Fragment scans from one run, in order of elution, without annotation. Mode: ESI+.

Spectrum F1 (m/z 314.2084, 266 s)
314.210	100
312.198	5
296.199	5
228.898	5
225.113	5
216.105	6
212.105	6
210.089	7
202.084	11
198.088	9
196.083	5
186.085	7
185.078	14
184.072	13
183.069	4
175.060	17
174.053	5
173.084	4
172.073	27
162.055	5
160.074	17
159.067	41
158.059	20
156.076	4
145.050	4
132.041	6
129.072	4
117.069	4

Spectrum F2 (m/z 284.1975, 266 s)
284.201	100
214.113	4
212.107	5
200.099	6
199.099	5
198.091	25
188.072	6
186.063	10
185.084	6
184.075	21
183.065	6
175.061	23
174.055	5
173.081	10
172.075	31
160.074	16
159.066	86
158.059	10
146.056	11

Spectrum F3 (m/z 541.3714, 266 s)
273.204	5
272.201	34
271.189	16
270.187	100

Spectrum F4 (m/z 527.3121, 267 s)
527.314	14
466.179	6
450.134	9
429.245	6
381.260	19
359.189	9
357.192	4
320.897	7
288.183	8
272.198	27
271.188	10
270.188	100
269.883	13
259.174	6
255.839	11
227.088	7
211.132	15
207.925	10

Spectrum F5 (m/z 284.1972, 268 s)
284.200	99
282.156	7
256.167	9
226.129	8
212.104	14
210.091	13
202.089	12
200.076	8
199.059	8
198.090	65
197.086	8
189.071	7
188.072	19
187.061	12
186.056	71
185.077	18
184.074	44
176.068	11
175.061	71
174.055	20
173.078	18
172.075	24
162.049	12
159.066	100
158.057	32
146.058	28
130.064	11
91.053	8

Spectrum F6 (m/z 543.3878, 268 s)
273.205	14
272.202	100
270.185	16

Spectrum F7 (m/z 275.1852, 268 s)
273.205	100
272.202	50
175.062	8
173.079	12
172.077	13
160.070	16
159.068	29

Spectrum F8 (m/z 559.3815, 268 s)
289.202	6
288.195	58
286.183	5
273.204	15
272.200	100
270.184	17

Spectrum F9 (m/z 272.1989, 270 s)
272.201	100
270.185	24
198.091	2
188.069	1
186.087	4
185.080	9
184.074	16
175.063	3
173.079	2
172.076	13
168.080	2
160.073	4
159.067	28
146.059	1
145.049	1

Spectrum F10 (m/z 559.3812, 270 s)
528.011	4
298.215	4
289.197	11
288.196	100
284.190	7
274.177	8
273.206	10
272.202	67
271.187	12
270.186	44
258.046	6
185.078	5
159.068	4

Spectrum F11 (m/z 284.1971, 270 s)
284.198	66
270.176	5
228.136	6
215.100	5
202.083	13
200.076	7
199.088	7
198.088	14
188.069	17
186.060	42
185.082	11
184.074	29
183.063	11
176.069	9
175.064	44
174.053	14
173.081	6
172.079	26
162.053	11
160.075	8
159.066	100
158.058	14
147.062	7
146.057	31
120.044	7
117.055	5
116.043	5

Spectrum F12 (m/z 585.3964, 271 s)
314.216	10
299.222	21
298.220	100
296.199	11
289.208	5
288.196	51
286.208	7
284.032	4
281.000	4
270.182	5
268.951	5
171.998	5
70.062	5

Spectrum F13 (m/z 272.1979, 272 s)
272.202	100
270.187	27
188.068	2
186.082	5
185.081	10
184.075	20
175.061	4
173.080	3
172.075	16
168.078	2
160.071	5
159.067	33
158.059	1

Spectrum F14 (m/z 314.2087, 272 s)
314.212	100
297.212	4
296.200	11
226.117	5
224.104	4
216.103	8
212.109	9
202.084	4
200.107	5
199.097	9
198.090	7
197.081	4
196.077	5
188.072	9
186.094	8
185.080	7
184.075	29
183.067	8
176.067	5
175.062	18
174.056	13
173.080	13
172.076	30
162.054	7
160.074	11
159.067	51
158.059	12
132.044	4

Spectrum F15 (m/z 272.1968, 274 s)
272.201	100
270.184	22
188.072	4
186.072	2
185.084	8
184.076	25
175.062	10
173.078	5
172.076	16
168.078	2
160.070	3
159.067	28
158.058	2
146.061	1
145.051	1

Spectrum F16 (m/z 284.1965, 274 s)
202.086	14
201.083	7
200.068	8
199.089	6
198.090	11
189.079	5
188.069	27
187.060	5
186.055	86
185.085	12
184.074	28
183.069	6
176.064	7
175.061	100
174.055	16
172.077	13
160.065	5
159.066	35
147.068	6
146.058	17

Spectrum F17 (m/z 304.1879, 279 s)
302.212	100
287.211	10
286.185	8
262.138	6
259.154	9
245.117	7
228.104	8
215.123	11
212.219	8
203.060	11
201.098	9
200.098	8
199.060	9
198.037	10
189.072	7
188.065	7
186.095	7
175.059	60
173.079	9
172.073	8
159.068	34
147.068	13
146.061	8
143.015	11
136.967	10
130.066	6
100.022	7
93.028	8

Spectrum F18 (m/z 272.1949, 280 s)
272.199	100
270.185	35
267.094	3
229.149	5
198.122	4
188.072	21
186.079	4
185.085	19
184.073	30
183.081	5
178.053	3
176.077	3
175.061	18
174.081	4
173.079	11
172.073	31
170.056	4
168.082	4
162.057	4
161.076	4
160.069	4
159.068	49
158.061	4
146.049	4
132.044	4
130.066	3
118.064	4
68.013	3

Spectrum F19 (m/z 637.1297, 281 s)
559.148	11
537.094	28
536.090	100
534.053	12
459.107	17
415.118	9
380.169	11
333.980	21
317.016	9
314.083	9
312.954	10
307.019	16
296.181	13
294.944	52
289.007	15
276.934	36
261.161	38
260.164	65
258.159	10
208.247	10
202.084	15
175.063	31
171.055	9
168.076	12
154.131	8
149.124	10
141.055	14
114.061	12

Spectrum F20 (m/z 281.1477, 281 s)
221.115	22
209.131	21
203.019	36
186.092	31
185.086	61
184.071	100
175.916	24
173.084	24
172.074	29
168.082	63
159.067	55
157.097	27

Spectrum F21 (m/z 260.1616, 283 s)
260.164	100
258.155	6
233.171	2
214.129	2
202.093	2
190.081	2
189.076	2
188.067	12
186.057	9
177.065	2
176.067	3
175.061	45
162.057	4
159.060	2
147.066	14
146.061	7
144.069	2

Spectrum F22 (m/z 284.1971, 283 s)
284.200	23
202.088	11
201.082	8
200.070	10
199.096	4
198.092	9
188.071	15
187.057	7
186.055	100
184.072	10
176.064	5
175.060	29
174.054	14
173.087	4
159.067	9
147.068	5
146.062	12

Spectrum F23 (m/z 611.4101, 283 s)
561.315	4
544.276	5
467.184	6
439.007	5
437.225	7
403.227	6
389.107	7
325.079	5
316.244	5
315.216	18
314.211	100
300.217	7
299.222	4
298.218	83
297.202	7
296.201	51
286.185	6
285.097	7
260.994	5
251.060	5
236.982	9
216.027	8
212.063	4
210.091	6
202.084	4
185.087	4
174.044	8
171.139	5

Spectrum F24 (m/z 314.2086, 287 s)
314.212	100
312.228	31
296.204	5
245.105	6
224.102	3
216.103	4
212.103	5
209.087	4
202.086	3
200.105	3
198.090	10
189.077	3
188.071	12
186.084	7
185.082	8
184.077	12
183.065	3
176.069	10
175.062	34
174.053	6
173.077	4
172.076	21
162.052	3
160.071	9
159.068	27
158.060	3
146.057	15
132.046	4

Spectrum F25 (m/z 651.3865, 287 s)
378.992	6
310.243	4
293.123	7
277.698	4
275.120	4
239.099	5
221.077	8
193.027	4
189.145	17
173.154	4
172.141	17
171.137	87
171.069	6
154.132	11
153.126	100
153.055	12
147.060	8
136.118	5
135.113	18
129.048	4
95.054	5

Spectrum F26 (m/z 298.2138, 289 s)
298.217	100
296.202	6
211.099	4
200.107	3
198.092	3
186.094	5
185.081	18
184.075	32
183.068	2
175.059	3
174.079	3
173.084	8
172.075	23
168.082	2
160.072	2
159.068	37
147.066	2
146.057	4

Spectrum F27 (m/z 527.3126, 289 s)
527.313	100
487.671	7
423.166	9
401.220	10
382.255	11
381.256	50
368.270	7
363.248	8
358.194	12
357.191	74
354.205	9
347.828	8
329.160	6
305.126	10
302.145	7
294.188	8
291.015	6
287.114	10
286.175	6
284.248	6
274.193	6
270.103	6
260.164	9
231.102	8
227.098	5
212.128	6
211.132	42
187.052	13

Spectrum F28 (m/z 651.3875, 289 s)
533.298	5
409.472	5
406.086	5
323.254	6
293.124	8
276.923	8
275.095	4
268.941	5
239.092	15
213.076	8
201.075	5
191.066	5
189.150	11
172.141	12
171.139	93
171.062	6
159.060	5
154.130	28
153.127	100
153.051	11
147.068	6
136.124	8
135.116	22
113.062	9
111.119	7
107.078	4
95.080	5
83.047	5

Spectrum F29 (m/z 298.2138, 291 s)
298.217	100
296.200	7
214.128	2
212.104	2
211.092	1
210.090	3
198.090	4
196.077	2
186.092	7
185.083	16
184.075	28
183.065	3
173.080	7
172.075	23
168.080	2
160.070	4
159.067	33
145.050	1

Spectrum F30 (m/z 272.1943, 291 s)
270.184	100
263.119	11
238.122	17
228.098	13
215.100	13
200.062	17
199.105	10
188.071	27
187.096	27
186.079	10
185.076	41
184.079	56
175.063	68
172.069	39
168.075	14
160.067	28
159.067	92
158.065	17
148.067	18
147.069	13
146.057	13
124.956	13

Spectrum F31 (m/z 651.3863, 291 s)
551.018	5
550.105	6
450.107	6
399.090	6
333.988	8
293.117	7
276.944	6
275.107	7
240.093	5
239.086	10
193.089	5
189.148	5
172.137	11
171.136	98
171.065	10
159.060	7
157.049	6
154.126	14
153.126	100
153.046	7
136.118	7
135.114	10
129.063	7
115.077	6
109.099	5
107.077	8
95.087	8
81.070	6

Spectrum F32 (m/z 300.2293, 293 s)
300.233	100
298.218	48
198.088	2
186.090	5
185.082	8
184.075	18
173.080	3
172.075	16
159.067	19

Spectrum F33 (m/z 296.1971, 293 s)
296.199	8
210.092	4
198.090	13
186.095	11
185.083	32
184.074	100
172.076	22
169.085	5
168.079	12
159.067	36

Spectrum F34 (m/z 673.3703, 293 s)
544.305	11
528.339	9
527.314	39
519.224	7
505.252	7
503.240	39
409.148	8
392.092	6
391.171	12
382.265	34
381.264	100
364.232	9
357.185	10
333.104	9
321.160	7
316.097	7
315.106	83
294.942	10
287.127	6
286.185	7
245.033	8
211.129	17
187.035	7
177.042	12
169.948	7
153.127	7
129.050	8
85.031	8

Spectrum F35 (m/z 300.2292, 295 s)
300.233	100
298.218	60
186.091	6
185.080	10
184.076	19
173.080	5
172.076	15
160.072	5
159.067	25

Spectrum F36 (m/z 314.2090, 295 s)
314.212	100
312.230	23
296.206	3
212.103	6
202.084	4
200.075	5
199.085	5
198.089	13
189.076	4
188.070	14
187.061	3
186.084	10
185.078	4
184.074	17
183.067	5
176.067	8
175.061	38
174.053	8
173.078	4
172.072	17
162.055	11
160.079	3
159.066	34
158.061	4
147.068	3
146.058	12
145.050	2
144.044	4

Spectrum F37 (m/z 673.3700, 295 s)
673.379	100
538.229	4
537.217	10
528.322	8
527.321	19
503.240	20
410.186	5
409.180	4
382.263	8
381.259	63
358.168	4
333.113	4
331.153	4
317.127	6
316.105	9
315.107	49
313.130	4
305.133	4
271.120	6
248.079	4
245.105	7
245.032	8
211.129	15
203.022	10
170.994	6
169.048	6
129.054	5
111.045	4

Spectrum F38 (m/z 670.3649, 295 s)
537.213	13
527.314	28
503.251	27
410.186	11
409.176	15
391.147	10
381.261	100
373.159	10
357.189	22
333.114	9
315.105	81
309.009	9
269.106	10
263.041	9
245.033	14
239.088	11
211.130	14
203.019	12
191.013	13
185.010	16
183.000	11
171.136	28
169.046	10
154.131	10
147.067	10
135.116	10
129.057	11
85.021	13

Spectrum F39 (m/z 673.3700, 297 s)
673.373	100
556.269	10
528.314	13
505.239	7
504.258	7
503.255	9
475.224	9
409.176	7
391.159	7
382.262	10
381.262	61
374.141	11
354.182	8
333.128	9
329.137	8
315.102	28
288.195	13
287.114	11
286.175	10
281.012	10
212.138	7
211.134	28
203.028	8
183.090	7
179.135	7
171.156	11
169.047	17
147.060	7

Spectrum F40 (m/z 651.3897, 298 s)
549.091	5
350.879	9
320.190	5
315.973	6
312.234	5
300.298	7
293.129	16
269.099	7
257.129	6
240.093	6
239.095	10
203.083	8
201.071	6
200.168	5
193.090	7
189.150	13
181.163	5
172.140	6
171.138	99
171.064	8
157.041	5
154.126	14
153.126	100
153.054	10
137.124	6
136.118	5
135.118	16
111.113	7

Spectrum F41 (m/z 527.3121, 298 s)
525.295	20
433.297	9
409.176	11
382.267	17
381.264	95
359.190	9
358.197	26
357.392	10
357.188	89
350.139	16
329.133	18
323.117	11
286.197	9
283.142	13
281.140	9
275.113	11
259.154	9
253.147	10
251.111	10
229.130	10
221.106	9
212.129	25
211.131	100
210.054	12
185.010	18
169.047	19
160.002	9
135.117	16

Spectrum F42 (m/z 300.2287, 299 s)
298.218	100
198.093	7
186.089	8
185.083	17
184.075	51
173.081	13
172.076	28
168.080	7
160.070	5
159.067	58

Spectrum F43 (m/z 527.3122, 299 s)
527.319	100
503.407	7
410.776	5
410.195	7
383.270	6
382.275	11
381.262	53
358.190	7
357.190	61
306.985	4
300.232	8
283.089	5
281.119	6
270.166	4
263.044	5
239.097	7
229.159	6
227.089	4
221.116	6
212.136	7
211.132	39
209.081	6
203.019	5
189.019	4
172.141	6
170.048	7
169.044	4
153.120	5

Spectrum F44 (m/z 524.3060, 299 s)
415.246	10
410.182	20
382.260	8
381.263	100
357.183	49
341.957	9
331.145	9
327.855	7
319.153	9
311.122	8
263.033	10
252.102	7
245.115	10
239.087	10
227.099	8
220.955	7
219.753	9
211.131	47
209.002	9
203.026	15
187.061	9
186.095	9
186.017	9
185.079	8
171.139	11
154.139	8
135.116	8
128.986	11

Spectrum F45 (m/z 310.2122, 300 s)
310.215	100
284.162	19
263.113	35
256.166	19
245.114	81
240.133	17
227.091	54
213.077	22
212.101	19
211.098	29
210.092	55
209.082	26
197.087	38
188.068	39
186.086	19
184.070	41
183.068	31
175.061	56
174.053	21
172.074	90
166.995	22
160.083	33
159.065	38
146.058	52
145.050	17
124.985	17
98.973	20
90.016	24

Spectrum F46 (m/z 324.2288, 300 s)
225.124	17
213.100	8
211.099	10
202.103	8
200.112	9
199.098	48
198.198	10
198.094	67
193.028	10
190.034	25
186.089	42
185.078	38
184.071	50
183.068	13
182.074	11
179.013	14
174.087	15
173.080	30
172.078	100
168.084	10
160.074	36
159.067	64
158.059	29
156.076	9
146.024	13
145.052	14
126.035	13
95.087	11

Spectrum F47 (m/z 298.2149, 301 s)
298.218	100
199.096	2
198.090	6
186.089	8
185.083	21
184.075	42
173.080	5
172.076	19
168.080	5
160.073	2
159.068	29

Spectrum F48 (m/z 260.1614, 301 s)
260.165	100
258.176	4
242.162	3
188.075	11
187.061	7
186.057	11
176.068	6
175.062	68
174.053	3
162.056	8
147.067	4
146.057	7
145.050	3
133.056	3

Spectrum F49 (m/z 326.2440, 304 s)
326.248	100
324.233	40
256.173	2
212.100	2
210.087	4
200.103	3
199.093	7
198.093	19
186.093	5
185.085	5
184.075	12
182.090	2
180.051	2
173.078	12
172.074	46
168.079	2
160.076	5
159.066	19
146.026	3

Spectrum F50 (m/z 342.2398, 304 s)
342.243	100
340.226	30
325.235	7
324.378	5
324.230	12
266.151	4
245.113	4
242.152	5
228.127	5
226.129	6
225.116	6
224.107	4
216.102	8
214.126	10
198.997	5
198.089	13
196.075	13
188.075	5
186.086	11
184.074	27
175.061	4
173.077	13
172.077	29
160.069	12
159.067	28
158.056	4
146.998	5
143.068	5

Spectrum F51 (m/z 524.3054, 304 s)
415.237	23
409.172	12
381.259	100
366.108	15
357.187	81
356.223	13
349.149	19
331.148	11
317.118	14
316.233	11
313.150	11
305.120	26
295.118	21
263.119	28
263.044	12
246.116	22
229.146	13
227.094	15
211.130	60
208.017	12
198.090	17
182.995	12
177.005	12
174.061	11
171.139	31
170.997	11
153.120	23
129.050	12

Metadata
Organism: Pseudomonas aeruginosa
MS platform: microTOF LC
Strain: PA14
Genotype: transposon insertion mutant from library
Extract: ethyl acetate/methanol
Data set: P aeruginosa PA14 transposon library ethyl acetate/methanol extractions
